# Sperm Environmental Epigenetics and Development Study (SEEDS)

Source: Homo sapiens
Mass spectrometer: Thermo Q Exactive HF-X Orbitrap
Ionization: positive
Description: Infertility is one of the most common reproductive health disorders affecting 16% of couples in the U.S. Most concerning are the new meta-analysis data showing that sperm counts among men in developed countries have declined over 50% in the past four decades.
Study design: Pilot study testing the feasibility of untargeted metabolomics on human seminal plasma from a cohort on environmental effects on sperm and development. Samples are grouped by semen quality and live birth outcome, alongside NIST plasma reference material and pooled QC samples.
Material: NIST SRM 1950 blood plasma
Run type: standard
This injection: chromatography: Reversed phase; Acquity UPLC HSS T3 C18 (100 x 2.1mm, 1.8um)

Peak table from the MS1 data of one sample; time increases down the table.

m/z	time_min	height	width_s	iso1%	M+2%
125.060	2.89	1.3e5	8	-	-
159.113	2.89	1.1e5	8	-	-
169.047	2.92	4.9e6	6	-	-
147.065	2.92	3.3e5	6	-	-
116.144	2.92	3.1e5	63	-	-
122.060	2.92	1.9e5	14	-	-
134.118	2.94	9.3e6	18	-	-
181.987	2.94	3.9e6	216	-	-
151.969	2.94	4.1e5	126	-	-
181.084	2.94	1.5e5	23	-	-
210.113	2.94	1.4e5	34	-	-
188.008	2.94	1.3e5	70	-	-
187.040	2.97	9.4e5	6	-	-
156.102	2.97	1.4e5	49	-	-
197.006	2.97	1.4e5	26	-	-
154.050	2.97	1.2e5	12	-	-
152.947	2.99	1.4e5	49	-	-
192.066	3.02	4.4e6	5	-	-
94.065	3.02	2.8e6	5	-	-
136.076	3.02	2.7e6	5	-	-
146.060	3.02	1.7e6	5	-	-
120.045	3.02	9.2e5	5	-	-
153.967	3.02	1.8e5	78	-	-
105.964	3.02	1.3e5	44	-	-
101.060	3.04	1.8e6	8	-	-
141.052	3.04	1.6e6	8	-	-
172.993	3.04	9.4e5	48	-	-
187.058	3.04	6.3e5	6	-	-
119.951	3.04	4.8e5	684	-	-
137.060	3.04	2.1e5	23	-	-
125.059	3.04	1.4e5	18	-	-
79.075	3.04	1.1e5	6	-	-
161.019	3.09	2.0e6	6	-	-
126.055	3.09	8.4e5	14	-	-
216.980	3.09	7.3e5	11	-	-
201.007	3.09	2.4e5	14	-	-
139.050	3.09	2.2e5	72	-	-
80.948	3.09	1.5e5	44	-	-
137.030	3.09	1.5e5	50	-	-
181.084	3.09	1.3e5	9	-	-
